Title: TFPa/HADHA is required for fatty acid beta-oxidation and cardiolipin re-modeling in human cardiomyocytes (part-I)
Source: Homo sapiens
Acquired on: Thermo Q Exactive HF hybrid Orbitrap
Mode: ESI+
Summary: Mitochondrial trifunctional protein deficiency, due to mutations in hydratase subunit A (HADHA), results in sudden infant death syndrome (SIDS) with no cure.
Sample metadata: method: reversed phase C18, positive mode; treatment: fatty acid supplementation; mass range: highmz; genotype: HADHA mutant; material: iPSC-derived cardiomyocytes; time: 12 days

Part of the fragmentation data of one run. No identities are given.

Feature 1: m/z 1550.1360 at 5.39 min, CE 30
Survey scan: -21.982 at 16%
86.0965 [9];
124.9998 [4];
184.0734 [100];
185.0768 [7];
760.5846 [11];
761.5882 [11]

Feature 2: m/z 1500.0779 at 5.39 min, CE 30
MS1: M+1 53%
79.0546 [8];
81.0698 [9];
95.0854 [8];
119.0856 [26];
133.1017 [11];
184.0739 [12];
203.1807 [8];
304.1877 [19];
304.2293 [32];
361.2721 [100];
390.2766 [72];
609.5208 [15];
714.1479 [13];
750.5413 [10]

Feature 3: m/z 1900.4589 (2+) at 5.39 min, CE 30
86.0964 [9];
124.9998 [5];
184.0733 [100];
760.5858 [14];
1520.1643 [17];
1521.1565 [8]

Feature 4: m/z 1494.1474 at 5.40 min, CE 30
86.0965 [9];
124.9999 [5];
184.0734 [100];
734.5693 [11];
760.5850 [12];
1494.1487 [9]

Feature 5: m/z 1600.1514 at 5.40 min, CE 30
86.0963 [8];
124.9996 [5];
184.0733 [100];
760.5845 [18]

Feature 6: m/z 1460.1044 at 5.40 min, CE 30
86.0965 [8];
125.0002 [4];
184.0734 [100];
185.0771 [7];
760.5842 [12];
761.5877 [12]

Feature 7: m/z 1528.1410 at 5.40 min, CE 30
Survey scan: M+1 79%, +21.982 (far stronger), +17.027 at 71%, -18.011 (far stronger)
86.0965 [10];
124.9999 [5];
184.0734 [100];
760.5848 [18];
768.5850 [3];
1528.1500 [3]

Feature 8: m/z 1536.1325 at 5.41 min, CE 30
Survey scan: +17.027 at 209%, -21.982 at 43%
86.0964 [8];
124.9997 [4];
184.0734 [100];
760.5859 [24]

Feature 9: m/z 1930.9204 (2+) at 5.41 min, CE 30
86.0964 [7];
124.9998 [4];
184.0733 [100];
185.0769 [4];
760.5849 [22];
761.5880 [8];
1520.1699 [5];
1521.1658 [5]

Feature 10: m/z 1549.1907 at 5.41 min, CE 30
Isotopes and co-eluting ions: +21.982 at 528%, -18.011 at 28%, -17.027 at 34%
86.0965 [12];
124.9999 [6];
184.0734 [100];
185.0768 [18];
186.0776 [6];
761.5854 [4];
762.5899 [4];
787.6022 [4];
788.6066 [5];
1549.1910 [8]

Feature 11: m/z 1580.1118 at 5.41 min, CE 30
71.0857 [6];
81.0700 [9];
83.0854 [7];
85.1013 [5];
95.0856 [12];
97.1013 [7];
109.1015 [7];
135.1166 [4];
184.0735 [20];
265.2524 [4];
304.2151 [5];
352.2850 [6];
605.5507 [100];
606.5536 [80]

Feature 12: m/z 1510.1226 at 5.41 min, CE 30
86.0965 [8];
124.9998 [4];
184.0733 [100];
760.5844 [23]

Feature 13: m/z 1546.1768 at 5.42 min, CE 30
86.0964 [11];
124.9998 [6];
184.0733 [100];
760.5848 [10];
786.6002 [11];
1546.1768 [7]

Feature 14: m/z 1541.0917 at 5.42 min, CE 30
81.0698 [7];
83.0852 [5];
86.0965 [12];
95.0854 [12];
133.1003 [5];
184.0733 [79];
304.2263 [15];
361.2739 [40];
362.2763 [20];
390.2782 [23];
391.2805 [5];
605.5502 [100];
712.8864 [6];
781.5852 [5]

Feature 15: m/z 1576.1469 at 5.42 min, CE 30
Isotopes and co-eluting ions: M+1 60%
86.0964 [12];
125.0003 [6];
184.0733 [100];
185.0776 [6];
304.1979 [4];
760.5839 [4];
786.5996 [12]

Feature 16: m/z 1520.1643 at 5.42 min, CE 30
86.0964 [11];
124.9998 [5];
184.0733 [100];
760.5844 [15];
1520.1610 [5]

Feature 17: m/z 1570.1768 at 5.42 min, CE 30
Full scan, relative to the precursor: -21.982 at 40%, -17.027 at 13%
86.0965 [11];
124.9999 [6];
184.0733 [100];
760.5848 [11];
810.6000 [12];
1570.1763 [7]

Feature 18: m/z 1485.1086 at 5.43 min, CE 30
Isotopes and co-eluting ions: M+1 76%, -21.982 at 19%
86.0963 [7];
124.9998 [4];
184.0733 [100];
185.0762 [6];
304.2184 [4];
760.5847 [14];
761.5894 [11]

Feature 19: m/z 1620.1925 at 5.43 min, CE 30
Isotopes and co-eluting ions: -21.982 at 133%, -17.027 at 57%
86.0964 [13];
124.9998 [7];
184.0733 [100];
185.0768 [6];
810.6005 [13];
811.6050 [13]

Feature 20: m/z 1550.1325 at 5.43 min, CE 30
86.0965 [8];
124.9998 [4];
184.0733 [100];
185.0768 [4];
760.5847 [20]

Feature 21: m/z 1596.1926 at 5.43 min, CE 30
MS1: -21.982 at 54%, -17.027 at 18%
86.0964 [10];
124.9998 [5];
184.0733 [100];
786.6002 [9];
810.6000 [8];
1596.1932 [5]

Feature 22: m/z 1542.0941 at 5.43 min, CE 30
81.0699 [19];
86.0964 [32];
95.0854 [22];
109.1011 [15];
146.9817 [49];
184.0734 [84];
361.2743 [17];
577.5162 [17];
599.5009 [34];
605.5500 [100];
606.5536 [88];
611.5343 [17];
723.4921 [25];
782.5671 [89]

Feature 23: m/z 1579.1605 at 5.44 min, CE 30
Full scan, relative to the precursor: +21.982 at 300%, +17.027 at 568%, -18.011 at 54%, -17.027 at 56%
86.0964 [10];
125.0001 [5];
184.0734 [100];
185.0771 [9];
787.6028 [4];
810.6011 [6];
811.6001 [6]

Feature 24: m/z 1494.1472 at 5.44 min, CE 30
86.0964 [8];
124.9998 [5];
184.0733 [100];
734.5687 [11];
760.5842 [11];
1494.1469 [8]

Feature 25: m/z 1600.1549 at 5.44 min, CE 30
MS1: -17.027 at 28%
86.0965 [9];
124.9998 [5];
184.0733 [100];
185.0769 [9];
810.5998 [9];
811.6026 [10]

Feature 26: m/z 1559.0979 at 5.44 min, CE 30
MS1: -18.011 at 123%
71.0855 [5];
81.0702 [9];
83.0854 [6];
86.0966 [9];
91.0540 [7];
95.0853 [9];
105.0698 [6];
119.0857 [5];
184.0733 [79];
185.0763 [6];
304.2091 [8];
606.5475 [3];
627.5342 [100];
628.5380 [89]

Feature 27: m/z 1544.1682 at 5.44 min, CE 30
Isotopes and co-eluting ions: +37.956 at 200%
86.0965 [11];
125.0000 [4];
184.0734 [100];
734.5687 [8];
810.5969 [7];
1544.1625 [7]

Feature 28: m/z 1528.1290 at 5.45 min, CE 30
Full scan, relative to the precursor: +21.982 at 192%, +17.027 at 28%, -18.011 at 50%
86.0964 [7];
124.9997 [4];
184.0733 [100];
760.5848 [28]

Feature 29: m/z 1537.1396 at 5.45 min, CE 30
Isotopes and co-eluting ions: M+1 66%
86.0965 [8];
124.9999 [4];
184.0733 [100];
185.0766 [4];
627.5334 [3];
786.6005 [11];
787.6069 [5]

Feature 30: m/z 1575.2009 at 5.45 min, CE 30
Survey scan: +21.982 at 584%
86.0964 [11];
124.9998 [6];
184.0733 [100];
185.0767 [17];
186.0776 [6];
786.6006 [3];
787.6031 [7];
788.6063 [7];
1575.2006 [6]

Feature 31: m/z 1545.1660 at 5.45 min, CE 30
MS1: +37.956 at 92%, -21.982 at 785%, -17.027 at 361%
86.0965 [12];
124.9999 [5];
184.0733 [100];
185.0771 [6];
734.5635 [4];
735.5670 [3];
810.5928 [3];
811.6049 [4];
1545.1625 [6]

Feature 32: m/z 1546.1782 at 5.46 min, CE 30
86.0964 [10];
124.9999 [5];
184.0733 [100];
760.5845 [10];
786.6006 [10];
1546.1777 [8]

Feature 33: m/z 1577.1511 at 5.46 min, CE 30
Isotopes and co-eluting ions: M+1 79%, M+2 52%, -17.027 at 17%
86.0964 [8];
124.9999 [5];
184.0734 [100];
185.0768 [9];
786.6016 [11];
787.6045 [12]

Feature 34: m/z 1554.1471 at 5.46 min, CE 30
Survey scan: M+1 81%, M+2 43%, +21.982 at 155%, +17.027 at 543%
86.0965 [7];
124.9999 [4];
184.0734 [100];
786.6006 [22]

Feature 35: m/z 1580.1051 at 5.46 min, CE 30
71.0856 [3];
81.0699 [5];
83.0855 [5];
85.1010 [3];
86.0964 [9];
95.0854 [8];
97.1014 [4];
109.1014 [4];
124.9999 [4];
184.0733 [100];
185.0768 [8];
352.2855 [3];
605.5497 [91];
786.5981 [5]

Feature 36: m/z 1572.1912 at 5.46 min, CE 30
86.0964 [10];
124.9998 [5];
184.0733 [100];
786.6002 [15];
1572.1880 [5]

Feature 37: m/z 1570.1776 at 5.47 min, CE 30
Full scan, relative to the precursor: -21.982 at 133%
86.0965 [11];
124.9998 [6];
184.0733 [100];
760.5851 [10];
810.6014 [9];
1570.1760 [6]

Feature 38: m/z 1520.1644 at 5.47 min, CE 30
86.0964 [10];
124.9998 [5];
184.0733 [100];
185.0766 [6];
760.5847 [9];
761.5878 [9]

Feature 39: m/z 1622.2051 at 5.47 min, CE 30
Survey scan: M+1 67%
86.0964 [11];
124.9998 [7];
184.0733 [100];
185.0766 [4];
786.6001 [7];
811.6045 [5];
812.6071 [3];
836.6162 [7];
1622.2010 [6]

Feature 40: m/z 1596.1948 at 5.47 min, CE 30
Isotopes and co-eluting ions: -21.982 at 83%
86.0964 [11];
124.9997 [6];
184.0732 [100];
185.0765 [6];
786.5999 [5];
787.6031 [5];
810.5998 [5];
811.6032 [6]

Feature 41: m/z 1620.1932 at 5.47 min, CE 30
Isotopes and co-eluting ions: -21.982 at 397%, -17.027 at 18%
86.0964 [12];
124.9998 [7];
184.0733 [100];
810.5999 [26];
1620.1929 [6]

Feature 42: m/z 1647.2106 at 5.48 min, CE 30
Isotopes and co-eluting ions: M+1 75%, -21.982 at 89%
86.0965 [14];
124.9998 [7];
184.0734 [100];
185.0768 [6];
810.5971 [5];
811.6030 [4];
836.6152 [5];
837.6197 [5];
1647.2078 [4]

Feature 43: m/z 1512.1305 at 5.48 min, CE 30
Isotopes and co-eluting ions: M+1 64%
86.0965 [8];
125.0001 [4];
184.0733 [100];
185.0764 [5];
786.6003 [17]

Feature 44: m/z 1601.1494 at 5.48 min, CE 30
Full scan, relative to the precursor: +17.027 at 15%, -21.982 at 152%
86.0965 [12];
125.0001 [5];
184.0734 [100];
185.0770 [13];
186.0782 [5];
810.6021 [9];
811.6042 [9]

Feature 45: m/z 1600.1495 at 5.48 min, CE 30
86.0965 [12];
124.9999 [6];
184.0734 [100];
185.0769 [15];
186.0777 [6];
788.6060 [4];
810.5990 [7];
812.6082 [3]

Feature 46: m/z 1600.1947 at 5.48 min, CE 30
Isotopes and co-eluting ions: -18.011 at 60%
86.0964 [13];
124.9998 [7];
184.0734 [100];
185.0769 [16];
186.0779 [8];
787.6052 [3];
788.6096 [4];
789.6114 [3];
810.5972 [10];
811.6072 [3];
812.6064 [5];
813.6133 [4];
1600.2042 [8]

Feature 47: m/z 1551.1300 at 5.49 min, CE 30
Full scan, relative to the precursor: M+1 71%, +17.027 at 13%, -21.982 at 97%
86.0964 [9];
124.9998 [4];
184.0733 [100];
185.0769 [12];
186.0775 [6];
304.2126 [3];
760.5854 [11];
761.5880 [10]

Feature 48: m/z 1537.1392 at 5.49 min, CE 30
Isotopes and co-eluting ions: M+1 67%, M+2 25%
86.0964 [8];
125.0000 [4];
184.0733 [100];
185.0767 [7];
786.6003 [8];
787.6036 [7]

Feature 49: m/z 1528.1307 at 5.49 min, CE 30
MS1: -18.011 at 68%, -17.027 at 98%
86.0964 [7];
125.0001 [3];
184.0734 [100];
185.0766 [6];
304.1985 [4];
361.2765 [5];
378.2764 [3];
760.5819 [8];
761.5935 [7];
786.5984 [4];
787.5981 [3]

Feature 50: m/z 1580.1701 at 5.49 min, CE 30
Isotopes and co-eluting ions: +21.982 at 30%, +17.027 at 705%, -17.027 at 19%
86.0964 [9];
124.9998 [4];
184.0734 [100];
605.5505 [15];
786.5997 [13]

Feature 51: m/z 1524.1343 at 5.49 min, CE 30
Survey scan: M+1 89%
86.0965 [9];
124.9996 [4];
184.0734 [100];
185.0771 [4];
786.6008 [16]

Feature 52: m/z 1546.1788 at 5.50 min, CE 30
86.0965 [10];
124.9999 [5];
184.0733 [100];
760.5850 [11];
786.6001 [12];
1546.1765 [8]

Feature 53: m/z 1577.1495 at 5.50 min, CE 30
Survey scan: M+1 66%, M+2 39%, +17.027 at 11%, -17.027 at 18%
86.0964 [9];
124.9999 [4];
184.0733 [100];
185.0768 [10];
186.0775 [4];
786.6008 [10];
787.6030 [10]

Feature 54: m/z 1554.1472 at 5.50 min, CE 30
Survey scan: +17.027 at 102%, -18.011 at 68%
86.0965 [9];
125.0000 [5];
184.0734 [100];
760.5845 [8];
786.6006 [12]

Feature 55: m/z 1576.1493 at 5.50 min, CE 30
86.0964 [11];
124.9998 [6];
184.0733 [100];
185.0768 [13];
186.0776 [6];
786.6013 [10];
787.6036 [3];
788.6073 [4]

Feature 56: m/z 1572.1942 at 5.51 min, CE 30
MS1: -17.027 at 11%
86.0965 [12];
124.9999 [6];
184.0733 [100];
786.6008 [22];
1572.1941 [6]

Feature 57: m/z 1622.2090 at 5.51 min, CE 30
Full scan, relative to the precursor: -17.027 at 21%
86.0964 [11];
124.9998 [6];
184.0733 [100];
786.6005 [10];
836.6155 [9];
1622.2100 [5]

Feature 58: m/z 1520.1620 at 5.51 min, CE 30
86.0965 [10];
124.9999 [5];
184.0733 [100];
760.5850 [14];
1520.1636 [6]

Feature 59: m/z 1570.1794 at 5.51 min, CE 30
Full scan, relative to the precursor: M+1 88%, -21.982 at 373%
86.0964 [12];
124.9999 [6];
184.0733 [100];
760.5840 [10];
810.6001 [12];
1570.1750 [7]

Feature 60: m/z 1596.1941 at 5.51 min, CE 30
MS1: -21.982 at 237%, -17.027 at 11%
86.0965 [12];
124.9999 [7];
184.0734 [100];
185.0768 [6];
786.6009 [4];
787.6052 [4];
810.6003 [4];
811.6051 [5]
